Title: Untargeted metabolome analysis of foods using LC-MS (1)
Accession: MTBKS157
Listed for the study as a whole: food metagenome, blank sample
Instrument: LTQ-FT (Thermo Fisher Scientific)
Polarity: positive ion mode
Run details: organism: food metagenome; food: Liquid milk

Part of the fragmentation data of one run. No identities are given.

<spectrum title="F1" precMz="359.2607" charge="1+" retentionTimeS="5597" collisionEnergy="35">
<mz_array>341.954 341.264 323.091 265.171</mz_array>
<intensity_array>4.6 100.0 4.6 11.5</intensity_array>
</spectrum>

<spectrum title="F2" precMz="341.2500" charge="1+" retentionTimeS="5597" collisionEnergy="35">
<mz_array>323.310 305.168 295.016 211.095 173.076</mz_array>
<intensity_array>100.0 4.8 4.3 3.4 9.8</intensity_array>
</spectrum>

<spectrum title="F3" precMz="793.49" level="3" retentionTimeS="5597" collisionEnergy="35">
<mz_array>696.691 410.904 395.039 323.505</mz_array>
<intensity_array>100.0 41.9 25.4 21.3</intensity_array>
</spectrum>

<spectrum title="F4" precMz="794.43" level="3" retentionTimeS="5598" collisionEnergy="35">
<mz_array>697.967 618.441 486.280 463.628 343.321 305.489 291.122</mz_array>
<intensity_array>16.2 70.2 49.9 20.7 100.0 38.9 72.5</intensity_array>
</spectrum>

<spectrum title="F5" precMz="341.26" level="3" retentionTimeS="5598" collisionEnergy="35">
<mz_array>323.262 303.269 299.260 297.443 269.226 257.376 251.358 247.356 235.371 233.282 217.143 205.409 187.142 173.223 172.614 163.076 158.946 151.010 149.379 146.998 145.097 137.947 135.097 123.235 120.997 119.097 110.997 109.073 106.800</mz_array>
<intensity_array>46.7 3.6 4.5 4.1 13.0 5.0 100.0 48.5 11.5 27.9 3.4 15.7 5.5 4.1 10.3 22.2 18.0 4.9 11.7 3.3 8.2 9.8 20.7 3.9 39.3 7.2 6.8 4.3 10.8</intensity_array>
</spectrum>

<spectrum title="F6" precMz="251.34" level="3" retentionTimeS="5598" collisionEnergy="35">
<mz_array>233.288 124.999 121.080 111.054 96.868</mz_array>
<intensity_array>18.6 53.8 100.0 47.9 21.8</intensity_array>
</spectrum>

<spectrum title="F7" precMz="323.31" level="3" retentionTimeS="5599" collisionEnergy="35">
<mz_array>318.116 306.177 305.339 295.371 291.299 287.189 282.787 279.416 265.575 259.043 256.965 251.389 247.215 245.212 243.468 241.116 213.160 211.174 207.260 203.394 191.401 183.119 169.046 166.973 154.955 143.108 139.105 134.943 123.213 120.908 116.910 95.154</mz_array>
<intensity_array>4.3 3.9 100.0 20.6 4.1 8.1 13.4 4.5 6.1 9.8 4.1 4.3 59.8 6.3 4.1 8.0 10.3 3.2 4.1 4.3 20.4 44.7 78.9 5.6 34.6 19.8 3.4 6.7 4.7 14.9 9.3 3.2</intensity_array>
</spectrum>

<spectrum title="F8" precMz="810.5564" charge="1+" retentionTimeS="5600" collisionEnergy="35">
<mz_array>794.460 793.334 750.339 705.360 668.457 485.382 354.234 335.959 334.751 309.114 291.314 265.089 246.871</mz_array>
<intensity_array>86.5 100.0 4.4 5.3 3.3 4.4 4.1 3.3 5.2 5.6 6.7 4.9 3.7</intensity_array>
</spectrum>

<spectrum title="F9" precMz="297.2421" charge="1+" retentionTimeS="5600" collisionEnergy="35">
<mz_array>279.279 261.281 239.164 139.053</mz_array>
<intensity_array>100.0 3.9 7.7 5.0</intensity_array>
</spectrum>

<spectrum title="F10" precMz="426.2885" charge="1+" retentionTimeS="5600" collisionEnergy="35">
<mz_array>409.310 408.153 403.797 395.036 391.124 390.249 378.153 377.417 372.090 366.328 362.210 356.907 339.281 336.344 327.176 301.077 293.900 281.214 251.053 245.000 239.024 217.196 212.899 168.990 167.019 161.136 148.992 132.979</mz_array>
<intensity_array>20.5 100.0 7.8 9.9 16.8 16.2 5.4 3.6 13.5 5.1 15.5 35.2 35.8 17.3 8.5 17.4 13.1 22.8 3.0 10.0 3.9 3.0 7.9 15.6 5.7 6.6 6.6 7.8</intensity_array>
</spectrum>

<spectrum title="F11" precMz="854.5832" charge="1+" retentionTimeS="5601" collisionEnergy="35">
<mz_array>837.190 827.201 812.506 803.044 749.474 681.459 661.102 617.514 547.336 529.171 291.241</mz_array>
<intensity_array>100.0 36.2 15.0 15.3 7.1 10.2 11.5 12.2 18.5 44.4 17.5</intensity_array>
</spectrum>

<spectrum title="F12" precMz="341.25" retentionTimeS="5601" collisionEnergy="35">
<mz_array>323.281 305.224 299.362 295.087 247.231 187.125 173.057 159.117</mz_array>
<intensity_array>100.0 5.7 5.5 3.0 3.2 3.8 9.6 3.6</intensity_array>
</spectrum>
